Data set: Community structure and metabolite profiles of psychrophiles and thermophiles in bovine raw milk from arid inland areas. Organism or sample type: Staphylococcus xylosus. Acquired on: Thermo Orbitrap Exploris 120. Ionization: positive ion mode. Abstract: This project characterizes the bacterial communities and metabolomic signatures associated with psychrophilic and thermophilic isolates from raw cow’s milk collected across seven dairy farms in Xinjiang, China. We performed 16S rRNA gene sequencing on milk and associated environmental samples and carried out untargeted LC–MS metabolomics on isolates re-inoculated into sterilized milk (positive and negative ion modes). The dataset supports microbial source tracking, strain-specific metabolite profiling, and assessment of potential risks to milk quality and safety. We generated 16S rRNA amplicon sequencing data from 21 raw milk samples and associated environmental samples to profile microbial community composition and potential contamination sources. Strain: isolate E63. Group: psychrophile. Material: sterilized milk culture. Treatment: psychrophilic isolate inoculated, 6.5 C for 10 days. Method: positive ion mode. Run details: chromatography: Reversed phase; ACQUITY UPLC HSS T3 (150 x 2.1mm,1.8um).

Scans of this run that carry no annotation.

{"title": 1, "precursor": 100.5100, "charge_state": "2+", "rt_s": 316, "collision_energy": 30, "ms2": [[59.060,100],[60.045,10],[55.018,5],[72.044,5],[87.551,4],[135.291,4],[115.145,4],[50.964,4],[93.833,4]]}

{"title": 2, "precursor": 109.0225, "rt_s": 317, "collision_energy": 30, "ms2": [[87.004,100],[77.999,39],[42.034,20],[86.006,10],[96.009,4],[77.001,4]]}

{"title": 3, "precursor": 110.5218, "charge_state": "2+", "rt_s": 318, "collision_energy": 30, "ms2": [[87.004,100],[98.512,48],[77.999,46],[89.507,43],[88.503,30],[88.004,27],[113.964,27],[99.512,25],[100.011,18],[131.974,12],[79.498,10],[91.006,9],[97.010,6],[87.505,6],[90.507,6],[154.990,5],[115.964,4],[99.014,4],[90.008,3],[68.993,3],[110.522,3]]}

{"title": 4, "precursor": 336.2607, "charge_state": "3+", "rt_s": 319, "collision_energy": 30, "ms2": [[202.108,100],[340.323,85],[123.117,69],[312.254,45],[283.265,39],[302.196,27],[162.077,21],[318.011,20],[143.095,19],[217.959,17],[312.758,17]]}

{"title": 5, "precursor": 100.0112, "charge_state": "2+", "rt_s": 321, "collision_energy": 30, "ms2": [[59.060,100],[60.044,10],[83.013,5],[55.054,5],[83.086,3]]}

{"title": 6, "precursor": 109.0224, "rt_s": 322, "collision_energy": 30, "ms2": [[87.004,100],[77.999,42],[42.034,22],[86.007,10],[96.009,5],[77.001,4]]}

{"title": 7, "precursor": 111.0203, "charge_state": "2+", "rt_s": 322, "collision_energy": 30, "ms2": [[88.503,100],[87.004,95],[100.011,59],[88.004,56],[99.512,54],[98.512,50],[77.999,45],[89.507,37],[79.498,32],[91.006,31],[113.964,27],[111.020,23],[100.510,14],[89.002,14],[131.974,13],[97.010,12],[90.507,11],[87.505,10],[116.962,7],[115.964,7],[99.014,6],[78.999,6],[138.980,5],[133.975,5],[154.991,5],[108.518,4],[78.500,4],[96.009,4],[90.009,4],[91.504,3],[134.972,3]]}

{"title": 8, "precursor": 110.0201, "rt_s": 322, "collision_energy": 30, "ms2": [[87.004,100],[77.999,42],[42.034,26],[110.020,23],[88.004,21],[97.010,5],[99.013,4],[86.006,4],[96.009,4]]}

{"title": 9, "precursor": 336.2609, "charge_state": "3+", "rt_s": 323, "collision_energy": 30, "ms2": [[340.322,100],[123.117,76],[202.108,56],[283.264,46],[193.139,40],[302.197,37],[345.239,19],[324.218,15],[341.325,15],[312.254,14],[540.425,13],[284.267,11],[128.107,8],[284.186,8],[124.120,8],[164.609,7],[162.078,6],[312.755,6],[203.111,5],[184.171,5],[283.726,5],[193.642,5],[583.469,5],[567.730,5],[935.449,5],[145.050,5],[116.382,5],[342.253,5],[386.884,5],[116.488,4],[195.826,4]]}

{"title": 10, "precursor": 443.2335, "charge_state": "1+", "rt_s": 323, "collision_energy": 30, "ms2": [[443.233,100],[164.999,2],[168.047,2]]}

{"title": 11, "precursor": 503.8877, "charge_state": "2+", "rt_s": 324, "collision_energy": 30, "ms2": [[340.322,100],[123.117,33],[202.108,28],[585.374,26],[341.325,24],[283.264,21],[284.185,14],[823.602,13],[824.610,8],[402.212,8],[586.377,7],[385.270,7],[128.107,7],[623.494,6],[457.333,6],[234.179,5],[302.196,5],[366.338,5],[353.293,4],[184.171,4],[299.063,3],[284.266,3]]}

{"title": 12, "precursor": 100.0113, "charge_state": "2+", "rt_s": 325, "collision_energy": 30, "ms2": [[59.061,100],[60.045,14],[55.018,4],[83.086,3]]}

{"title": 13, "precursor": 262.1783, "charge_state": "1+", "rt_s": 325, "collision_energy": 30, "ms2": [[262.180,100],[241.227,28],[119.017,27]]}

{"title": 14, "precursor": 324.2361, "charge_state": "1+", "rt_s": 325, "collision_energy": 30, "ms2": [[135.081,100],[136.084,5]]}

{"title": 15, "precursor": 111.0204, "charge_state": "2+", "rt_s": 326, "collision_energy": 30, "ms2": [[88.503,100],[87.004,79],[100.011,62],[88.004,53],[99.512,52],[98.512,41],[77.999,37],[79.498,31],[91.006,30],[89.507,29],[113.964,24],[111.020,22],[100.510,13],[89.002,12],[90.507,11],[131.975,10],[97.010,9],[116.962,7],[115.964,7],[87.505,6],[78.999,5],[133.975,5],[90.008,5],[108.518,4],[99.014,4],[138.980,4],[154.991,4]]}

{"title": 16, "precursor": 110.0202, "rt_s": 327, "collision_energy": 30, "ms2": [[87.004,100],[110.020,84],[77.999,43],[42.034,32],[88.004,25],[99.014,6],[97.010,6],[100.011,5],[90.008,5],[68.993,4],[86.007,4],[98.014,3],[91.006,3]]}

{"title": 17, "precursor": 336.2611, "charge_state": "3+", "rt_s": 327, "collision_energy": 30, "ms2": [[123.117,100],[340.322,84],[202.108,61],[283.264,58],[302.197,42],[193.139,38],[312.255,21],[341.323,18],[345.239,15],[324.215,14],[184.133,11],[284.265,11],[540.427,10],[140.144,10],[284.187,9],[128.107,8],[145.050,8],[303.202,8],[312.756,7],[203.111,7],[341.243,7],[193.641,7],[583.473,7],[124.121,6],[162.077,6],[293.191,5],[184.169,4],[284.229,4],[228.124,3]]}

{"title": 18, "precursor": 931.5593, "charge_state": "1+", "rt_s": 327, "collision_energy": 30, "ms2": [[565.247,100],[566.252,77],[593.238,25],[635.250,16],[567.260,14],[575.228,14],[621.237,13],[653.260,12],[603.226,10],[625.265,7],[594.243,6],[565.359,5],[561.214,5],[576.222,4],[604.240,3],[493.226,3],[620.240,3],[429.035,3],[636.250,3]]}

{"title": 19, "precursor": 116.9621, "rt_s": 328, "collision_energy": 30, "ms2": [[72.081,100],[70.065,66],[59.073,13]]}

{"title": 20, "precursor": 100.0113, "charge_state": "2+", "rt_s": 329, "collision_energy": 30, "ms2": [[59.061,100],[60.045,10],[72.045,4],[83.086,4]]}

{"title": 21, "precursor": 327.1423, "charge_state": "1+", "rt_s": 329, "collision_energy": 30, "ms2": [[327.146,100],[135.080,44],[79.078,22],[184.837,22]]}

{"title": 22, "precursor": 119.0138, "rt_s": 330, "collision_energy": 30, "ms2": [[72.081,100],[59.073,12],[73.084,6],[55.055,5],[40.960,4]]}

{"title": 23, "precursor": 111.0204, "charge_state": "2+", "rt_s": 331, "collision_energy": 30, "ms2": [[88.503,100],[100.011,65],[87.004,60],[99.512,48],[88.004,45],[79.498,34],[98.512,33],[91.006,28],[77.999,27],[89.507,24],[111.020,22],[113.964,18],[90.507,13],[89.002,12],[100.510,12],[97.010,9],[131.974,8],[116.962,7],[115.964,7],[78.999,5],[133.975,5],[87.506,5],[99.014,4],[138.980,4],[154.991,3],[108.518,3],[90.008,3],[134.973,3]]}

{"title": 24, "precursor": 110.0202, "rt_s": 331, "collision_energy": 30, "ms2": [[110.020,100],[87.004,94],[77.999,42],[42.034,33],[88.004,27],[97.010,6],[99.014,6],[100.011,6],[90.008,5],[98.014,4],[68.993,4],[78.999,4],[86.007,4],[91.006,3]]}

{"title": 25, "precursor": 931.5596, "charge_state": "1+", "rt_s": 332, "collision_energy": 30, "ms2": [[565.246,100],[566.252,82],[593.239,27],[635.251,22],[567.258,17],[575.230,14],[621.237,13],[653.257,12],[603.223,11],[625.267,7],[561.217,6],[844.556,5],[594.251,5],[604.230,4],[620.226,4],[816.559,4],[517.225,3],[636.256,3],[654.255,3],[576.235,3],[538.263,3]]}

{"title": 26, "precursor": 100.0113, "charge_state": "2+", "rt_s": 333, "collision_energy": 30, "ms2": [[59.061,100],[60.045,13],[83.086,5]]}

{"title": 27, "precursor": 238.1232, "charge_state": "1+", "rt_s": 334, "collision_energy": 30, "ms2": [[238.124,100],[210.077,19],[89.060,8],[97.887,4]]}

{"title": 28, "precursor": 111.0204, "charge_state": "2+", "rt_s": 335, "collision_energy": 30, "ms2": [[88.503,100],[100.011,66],[87.004,50],[99.512,45],[88.004,41],[79.498,30],[98.512,27],[91.006,26],[77.999,22],[111.020,21],[89.507,18],[113.964,15],[100.510,12],[89.002,10],[97.010,10],[90.507,8],[116.962,7],[131.974,6],[115.964,6],[78.999,5],[99.014,5],[133.975,4],[87.506,4],[108.518,4],[138.980,4],[154.991,4]]}

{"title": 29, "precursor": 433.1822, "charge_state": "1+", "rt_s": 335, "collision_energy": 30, "ms2": [[250.071,100],[282.099,87],[278.067,80],[222.041,63],[296.074,49],[264.086,47],[266.067,47],[310.093,45],[82.025,39],[270.017,36],[112.868,35]]}

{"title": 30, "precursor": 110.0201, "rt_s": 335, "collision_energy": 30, "ms2": [[110.020,100],[87.004,95],[77.999,42],[42.034,35],[88.004,31],[100.011,9],[97.010,7],[99.014,6],[91.006,5],[90.008,5],[98.014,4],[68.993,4],[86.007,3],[96.009,3],[78.999,3]]}

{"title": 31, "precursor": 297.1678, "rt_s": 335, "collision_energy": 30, "ms2": [[297.168,100],[282.053,57],[283.056,7],[228.775,5],[72.907,5]]}

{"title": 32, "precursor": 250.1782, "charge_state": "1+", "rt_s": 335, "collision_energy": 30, "ms2": [[250.181,100],[59.049,10],[234.049,9],[57.070,8],[109.101,6],[81.070,5],[149.060,5],[105.070,4],[58.065,4],[164.078,4],[135.119,4]]}

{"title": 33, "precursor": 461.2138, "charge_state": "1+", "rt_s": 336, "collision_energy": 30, "ms2": [[135.921,100]]}

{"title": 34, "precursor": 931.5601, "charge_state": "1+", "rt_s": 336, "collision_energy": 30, "ms2": [[565.245,100],[566.252,88],[593.239,21],[635.250,19],[567.255,14],[653.263,13],[575.229,13],[603.225,12],[621.237,12],[561.213,5],[622.238,5],[625.266,5],[844.551,5],[594.241,5],[636.253,5],[517.225,5],[538.260,4],[566.365,4],[565.132,3]]}

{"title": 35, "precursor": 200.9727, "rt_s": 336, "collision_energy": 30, "ms2": [[114.973,100],[183.116,94],[74.034,90]]}

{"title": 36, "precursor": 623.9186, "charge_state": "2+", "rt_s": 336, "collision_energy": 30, "ms2": [[261.161,100],[233.166,84],[534.338,69],[647.424,69],[760.507,55],[227.177,44],[576.394,41],[907.592,40],[761.511,40],[873.595,38],[364.229,34],[350.216,32],[375.242,30],[908.577,29],[535.339,28],[251.150,27],[199.180,26],[421.257,25],[366.291,24],[132.661,23],[192.333,21]]}

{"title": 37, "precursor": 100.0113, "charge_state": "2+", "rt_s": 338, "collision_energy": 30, "ms2": [[59.061,100],[60.044,10],[83.086,3]]}

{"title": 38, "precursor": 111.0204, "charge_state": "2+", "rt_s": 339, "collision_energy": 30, "ms2": [[88.503,100],[100.011,60],[87.004,44],[99.512,43],[88.004,43],[79.498,33],[91.006,29],[98.512,24],[111.020,21],[89.507,19],[77.999,19],[113.964,13],[90.507,10],[100.510,10],[89.002,10],[97.010,10],[116.962,7],[78.999,6],[133.975,5],[115.964,5],[131.975,5],[87.505,4],[138.980,4],[108.518,3]]}

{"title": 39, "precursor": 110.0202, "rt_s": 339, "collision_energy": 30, "ms2": [[110.020,100],[87.004,67],[77.999,31],[42.034,29],[88.004,27],[100.011,8],[97.010,6],[91.006,5],[99.014,5],[90.008,4],[98.014,4],[68.993,3],[78.999,3],[86.007,3]]}

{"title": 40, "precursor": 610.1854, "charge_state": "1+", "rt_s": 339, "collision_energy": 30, "ms2": [[355.071,100],[285.011,77],[73.047,55],[221.086,45],[299.063,42],[239.095,35],[91.058,30],[418.996,24],[281.053,21],[114.074,21],[149.045,16],[356.074,16],[167.056,14],[461.866,13],[566.788,13],[223.062,12],[71.000,12],[220.237,11]]}
